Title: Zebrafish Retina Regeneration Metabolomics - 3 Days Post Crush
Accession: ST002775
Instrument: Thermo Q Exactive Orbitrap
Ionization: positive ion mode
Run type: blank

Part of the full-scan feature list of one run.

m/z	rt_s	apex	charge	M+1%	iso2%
352.054	423	7.8e4	-	-	-
84.045	423	6.2e4	-	-	-
380.857	424	2.9e5	-	-	-
350.895	424	1.1e5	-	-	-
348.070	425	1.8e5	-	-	-
460.824	425	1.1e5	-	-	-
358.875	425	9.4e4	-	-	-
278.909	425	8.9e4	-	-	-
253.008	425	7.0e4	-	-	-
438.842	425	6.7e4	-	-	-
310.113	425	6.2e4	-	-	-
98.985	426	2.0e5	-	-	-
482.806	426	1.1e5	-	-	-
134.081	426	6.9e4	-	-	-
452.843	427	2.9e5	-	-	-
132.077	427	1.9e5	-	-	-
184.073	428	2.5e6	-	-	-
430.861	428	2.6e5	-	-	-
332.884	428	1.5e5	-	-	-
372.839	428	1.3e5	-	-	-
492.798	428	1.2e5	-	-	-
332.095	428	9.3e4	-	-	-
120.966	428	6.7e4	-	-	-
135.101	432	3.0e6	-	-	-
185.077	432	1.3e5	-	-	-
143.959	432	1.2e5	-	-	-
350.857	432	1.1e5	-	-	-
470.816	432	8.6e4	-	-	-
122.097	433	3.1e6	-	-	-
360.032	433	6.5e4	-	-	-
123.964	434	1.2e5	-	-	-
514.780	434	9.9e4	-	-	-
236.957	434	6.2e4	-	-	-
293.907	435	1.3e5	-	-	-
394.821	435	6.8e4	-	-	-
114.092	437	7.5e6	-	-	-
348.857	437	2.8e5	-	-	-
386.047	438	6.2e4	-	-	-
258.110	439	1.8e6	1	8	-
252.107	439	1.1e5	-	-	-
252.918	439	7.2e4	-	-	-
121.966	440	2.4e5	-	-	-
364.065	440	9.4e4	-	-	-
114.092	441	7.7e6	-	-	-
217.107	441	5.6e6	-	-	-
144.982	441	1.4e6	-	-	-
103.956	441	2.1e5	-	-	-
146.980	442	6.8e5	-	-	-
367.134	442	3.6e5	-	-	-
323.080	442	2.2e5	1	16	-
286.055	442	9.6e4	-	-	-
173.081	445	3.5e5	-	-	-
370.839	446	4.9e5	-	-	-
345.062	446	2.6e5	-	-	-
268.891	446	8.8e4	-	-	-
490.797	447	1.5e5	-	-	-
344.058	449	2.0e6	-	-	-
322.076	449	1.7e6	-	-	-
145.985	449	7.8e4	-	-	-
304.066	450	2.4e5	-	-	-
164.092	450	2.2e5	-	-	-
512.779	450	2.1e5	-	-	-
105.954	450	1.1e5	-	-	-
583.976	450	7.3e4	-	-	-
464.017	453	2.1e5	-	-	-
392.820	454	3.8e5	-	-	-
134.045	454	2.6e5	-	-	-
485.999	454	1.7e5	-	-	-
632.738	454	9.0e4	-	-	-
283.967	454	7.8e4	-	-	-
291.906	455	3.3e5	-	-	-
164.008	455	1.7e5	-	-	-
250.880	455	9.6e4	-	-	-
276.071	455	6.4e4	-	-	-
114.092	456	7.3e6	-	-	-
156.077	456	1.7e6	-	-	-
88.040	456	6.8e4	-	-	-
605.958	457	8.0e4	-	-	-
114.092	458	7.5e6	-	-	-
142.026	458	1.5e5	-	-	-
305.949	458	7.5e4	-	-	-
271.074	458	7.5e4	-	-	-
122.096	459	3.0e6	-	-	-
193.930	459	2.4e5	-	-	-
294.844	460	7.7e4	-	-	-
290.872	460	7.4e4	-	-	-
129.102	462	1.8e5	-	-	-
313.888	462	9.7e4	-	-	-
272.862	463	2.5e5	-	-	-
234.956	463	1.0e5	-	-	-
211.940	463	1.0e5	-	-	-
414.802	463	9.2e4	-	-	-
156.077	464	2.3e6	-	-	-
141.959	464	7.1e5	-	-	-
182.985	464	4.2e5	-	-	-
181.139	468	1.6e6	-	-	-
175.119	468	4.8e5	1	7	-
180.136	468	8.3e4	-	-	-
161.128	469	8.0e4	-	-	-
151.950	471	7.1e4	-	-	-
156.077	472	3.1e6	-	-	-
185.990	472	1.3e5	-	-	-
149.953	472	1.0e5	-	-	-
127.073	472	8.2e4	-	-	-
401.105	472	8.0e4	-	-	-
157.061	472	6.9e4	-	-	-
217.107	474	5.5e6	-	-	-
142.948	474	2.7e6	-	-	-
220.891	474	1.6e5	-	-	-
366.040	475	4.1e5	1	15	-
256.890	475	1.2e5	-	-	-
242.873	475	1.1e5	-	-	-
404.847	475	7.2e4	-	-	-
185.117	476	6.2e4	-	-	-
388.022	478	9.9e4	-	-	-
362.831	478	6.3e4	-	-	-
156.077	479	3.2e6	-	-	-
147.113	479	1.1e5	-	-	-
274.900	479	1.0e5	-	-	-
284.888	480	1.9e5	-	-	-
234.181	480	7.5e4	-	-	-
110.072	481	2.9e5	-	-	-
157.080	482	2.2e5	-	-	-
122.097	484	2.9e6	-	-	-
223.889	486	1.2e5	-	-	-
316.887	486	8.4e4	-	-	-
313.858	486	6.9e4	-	-	-
395.819	487	9.4e4	-	-	-
196.928	488	1.5e5	-	-	-
229.058	488	1.3e5	-	-	-
245.871	488	1.2e5	-	-	-
243.074	488	9.5e4	-	-	-
251.040	488	7.9e4	-	-	-
241.899	488	7.2e4	-	-	-
338.869	488	6.1e4	-	-	-
144.957	490	1.0e6	1	4	-
185.983	490	9.2e5	1	6	-
237.955	490	1.8e5	-	-	-
115.954	490	1.6e5	-	-	-
294.905	490	1.3e5	-	-	-
214.939	490	1.2e5	-	-	-
264.915	490	9.6e4	-	-	-
293.907	490	6.3e4	-	-	-
162.967	491	4.4e5	-	-	-
237.945	492	7.6e4	-	-	-
142.938	493	3.5e5	-	-	-
164.920	493	3.1e5	-	-	-
262.897	493	1.2e5	-	-	-
284.879	493	8.1e4	-	-	-
262.888	493	6.2e4	-	-	-
186.981	494	2.0e5	-	-	-
145.954	494	1.6e5	-	-	-
163.965	494	6.9e4	-	-	-
114.092	495	7.0e6	-	-	-
143.959	495	3.8e5	-	-	-
161.969	495	1.7e5	-	-	-
195.930	495	8.9e4	-	-	-
213.941	495	6.2e4	-	-	-
140.996	496	1.4e5	-	-	-
114.956	496	9.5e4	-	-	-
115.964	496	6.3e4	-	-	-
184.985	497	5.4e5	-	-	-
161.165	498	6.4e5	-	-	-
261.037	498	1.5e5	-	-	-
236.957	498	1.1e5	-	-	-
139.988	498	9.2e4	-	-	-
222.891	499	7.5e4	-	-	-
114.092	500	7.0e6	-	-	-
244.873	502	7.4e4	-	-	-
156.077	503	2.2e6	-	-	-
283.019	503	6.6e4	-	-	-
114.092	504	7.0e6	-	-	-
217.107	509	5.1e6	-	-	-
151.035	509	9.1e5	1	6	15
110.009	509	6.5e5	1	12	15
128.019	509	5.8e5	1	12	14
203.006	509	1.1e5	-	-	-
179.991	509	1.1e5	-	-	-
169.046	509	7.9e4	-	-	-
206.951	509	7.8e4	-	-	-
152.036	510	1.3e5	-	-	-
114.092	516	7.1e6	-	-	-
156.077	520	2.1e6	-	-	-
114.092	521	7.1e6	-	-	-
185.990	523	6.4e4	-	-	-
217.107	524	5.1e6	-	-	-
107.967	525	7.3e4	-	-	-
173.081	527	3.3e5	-	-	-
178.059	527	1.2e5	-	-	-
178.993	527	9.0e4	-	-	-
232.917	530	1.3e5	-	-	-
114.092	533	6.8e6	-	-	-
158.964	533	9.9e4	-	-	-
226.951	535	1.9e5	-	-	-
427.095	536	1.1e5	-	-	-
346.859	538	6.3e4	-	-	-
114.092	544	6.9e6	-	-	-
114.092	547	7.0e6	-	-	-
135.101	547	2.8e6	-	-	-
125.986	547	2.4e6	-	-	-
294.888	548	1.7e5	-	-	-
226.900	549	2.3e5	-	-	-
244.911	549	7.8e4	-	-	-
222.929	550	1.7e5	-	-	-
136.931	552	1.5e5	-	-	-
125.986	553	6.9e6	-	-	-
195.968	554	2.3e5	-	-	-
266.889	554	1.2e5	-	-	-
256.905	554	1.2e5	-	-	-
79.018	554	7.6e4	-	-	-
232.928	555	7.0e5	-	-	-
177.958	555	3.3e5	-	-	-
168.016	555	1.6e5	-	-	-
102.971	555	9.0e4	-	-	-
143.997	557	1.8e6	1	4	-
282.905	557	8.3e5	1	5	17
208.039	557	2.2e5	-	-	-
307.915	557	1.1e5	-	-	-
412.862	557	9.7e4	-	-	-
99.532	557	8.6e4	-	-	-
154.942	557	7.6e4	-	-	-
188.918	557	6.8e4	-	-	-
416.839	557	6.4e4	-	-	-
171.006	557	6.3e4	-	-	-
125.986	559	8.6e6	1	3	1
167.013	559	2.8e6	-	-	-
84.960	559	2.1e6	-	-	-
214.917	559	1.1e6	-	-	-
255.944	559	5.3e5	1	7	-
350.892	559	3.6e5	-	-	-
273.954	559	2.7e5	-	-	-
185.023	559	2.3e5	-	-	-
386.863	559	1.8e5	-	-	-
362.886	559	1.6e5	-	-	-
344.875	559	1.6e5	-	-	-
218.984	559	1.5e5	-	-	-
318.876	559	1.4e5	-	-	-
336.886	559	1.2e5	-	-	-
296.970	559	1.1e5	-	-	-
448.834	559	6.9e4	-	-	-
325.926	559	6.2e4	-	-	-
392.829	559	6.2e4	-	-	-
300.915	560	3.8e5	-	-	-
129.979	560	1.8e5	-	-	-
394.858	560	1.4e5	-	-	-
462.845	560	8.8e4	-	-	-
90.526	560	8.1e4	-	-	-
122.547	560	7.9e4	-	-	-
129.981	560	6.5e4	-	-	-
516.821	560	6.4e4	-	-	-
250.938	561	1.6e5	-	-	-
323.931	561	8.6e4	-	-	-
125.986	562	8.2e6	1	3	-
162.007	562	8.2e4	-	-	-
114.092	564	7.2e6	-	-	-
135.102	564	2.8e6	-	-	-
454.851	564	1.1e5	-	-	-
324.893	565	2.0e5	-	-	-
306.881	566	9.5e4	-	-	-
288.871	566	8.3e4	-	-	-
114.092	567	7.0e6	-	-	-
245.945	569	8.0e4	-	-	-
152.947	570	7.2e5	-	-	-
334.876	570	1.1e5	-	-	-
271.916	570	8.3e4	-	-	-
217.107	572	5.2e6	-	-	-
173.081	575	3.5e5	-	-	-
356.858	575	1.5e5	-	-	-
418.879	575	1.0e5	-	-	-
204.918	576	2.9e5	-	-	-
193.974	576	1.9e5	-	-	-
170.958	576	1.6e5	-	-	-
220.934	577	6.4e5	1	4	-
392.880	581	7.0e4	-	-	-
158.964	582	6.2e4	-	-	-
104.107	586	1.2e5	-	-	-
114.092	587	7.0e6	-	-	-
125.986	587	4.0e6	-	-	-
288.289	588	2.2e5	-	-	-
114.092	591	6.8e6	-	-	-
272.906	591	7.2e4	-	-	-
125.986	595	3.3e6	-	-	-
298.877	595	9.7e4	-	-	-
158.964	596	8.1e4	-	-	-
190.144	599	1.7e6	-	-	-
173.081	600	3.4e5	-	-	-
160.181	603	1.4e5	-	-	-
114.092	606	6.7e6	-	-	-
158.964	606	1.1e5	-	-	-
240.963	608	7.2e4	-	-	-
200.974	612	6.8e4	-	-	-
158.964	615	1.1e5	-	-	-
191.147	617	1.8e5	-	-	-
262.945	617	6.2e4	-	-	-
146.165	618	1.2e6	1	8	-
217.107	622	5.2e6	-	-	-
129.139	622	8.2e4	-	-	-
114.092	625	7.0e6	-	-	-
200.974	627	6.7e4	-	-	-
113.964	628	7.9e4	-	-	-
217.107	631	5.2e6	-	-	-
122.071	633	6.9e4	-	-	-
173.081	634	3.2e5	-	-	-
200.974	636	7.5e4	-	-	-
220.891	638	6.4e4	-	-	-
200.974	643	8.0e4	-	-	-
114.092	644	7.0e6	-	-	-
288.922	644	5.7e5	-	-	-
356.909	646	9.0e4	-	-	-
316.321	647	7.7e4	-	-	-
158.964	650	1.6e5	-	-	-
159.969	651	2.1e5	-	-	-
124.097	651	2.1e5	-	-	-
242.873	651	6.6e4	-	-	-
173.081	652	3.5e5	-	-	-
158.964	655	1.6e5	-	-	-
217.107	656	5.3e6	-	-	-
114.092	657	7.1e6	-	-	-
232.917	662	1.2e5	-	-	-
200.974	665	1.6e5	-	-	-
114.092	669	7.4e6	-	-	-
226.951	669	4.8e5	-	-	-
158.964	670	2.8e5	-	-	-
262.907	670	1.4e5	-	-	-
114.092	674	7.5e6	-	-	-
90.977	674	4.7e5	-	-	-
158.964	674	3.1e5	-	-	-
142.948	675	9.1e5	-	-	-
164.930	675	7.9e5	-	-	-
200.974	675	2.6e5	-	-	-
124.938	675	8.0e4	-	-	-
122.096	677	3.3e6	-	-	-
216.923	677	8.7e4	-	-	-
135.003	677	6.2e4	-	-	-
298.951	679	8.4e4	-	-	-
200.974	680	3.1e5	-	-	-
135.101	681	3.0e6	-	-	-
344.058	681	4.5e5	-	-	-
320.933	681	1.0e5	-	-	-
268.962	681	8.3e4	-	-	-
122.097	683	3.6e6	-	-	-
366.040	683	2.3e5	-	-	-
84.081	684	3.3e6	-	-	-
249.907	685	7.6e4	-	-	-
114.092	686	7.8e6	-	-	-
388.022	686	1.2e5	-	-	-
278.903	686	7.1e4	-	-	-
243.941	687	8.9e4	-	-	-
84.081	689	5.7e6	-	-	-
200.974	689	3.5e5	-	-	-
158.964	689	3.3e5	-	-	-
137.107	689	8.9e4	-	-	-
80.948	692	1.4e5	-	-	-
114.092	693	8.2e6	-	-	-
285.952	693	1.2e5	-	-	-
898.785	694	6.4e4	1	71	-
84.081	695	8.2e6	-	-	-
872.769	695	7.8e4	1	65	-
137.107	696	9.8e4	-	-	-
879.740	696	6.2e4	1	73	-
84.081	697	9.7e6	-	-	-
114.074	697	1.4e5	-	-	-
874.785	697	1.1e5	1	71	-
848.769	697	1.0e5	1	51	-
82.066	697	7.4e4	-	-	-
900.801	697	6.4e4	1	59	-
221.153	699	2.9e5	1	15	-
297.082	699	2.9e5	-	-	-
223.063	699	2.6e5	-	-	-
101.096	699	1.0e5	-	-	-
902.816	699	8.4e4	1	66	-
84.081	700	1.0e7	1	6	-
83.061	700	2.7e5	-	-	-
876.801	700	1.4e5	1	56	-
881.756	700	7.2e4	-	-	-
121.065	700	6.5e4	-	-	-
173.081	701	3.8e5	-	-	-
850.785	701	9.1e4	1	71	-
114.066	703	1.3e6	-	-	-
217.107	707	5.8e6	-	-	-
114.092	708	9.4e6	-	-	-
135.102	708	3.8e6	-	-	-
137.107	710	1.6e5	-	-	-
137.107	718	1.6e5	-	-	-
229.974	720	6.8e4	-	-	-
114.092	722	9.2e6	-	-	-
137.107	722	1.7e5	-	-	-
199.975	724	1.3e5	-	-	-
137.107	731	1.7e5	-	-	-
124.087	737	2.5e6	-	-	-
114.092	738	9.3e6	-	-	-
114.092	741	9.4e6	-	-	-
122.097	742	2.6e6	-	-	-
137.107	744	1.9e5	-	-	-
114.092	746	9.3e6	-	-	-
135.101	750	3.8e6	-	-	-
114.092	751	9.4e6	-	-	-
122.097	752	2.9e6	-	-	-
114.092	754	9.4e6	-	-	-
114.092	758	9.6e6	-	-	-
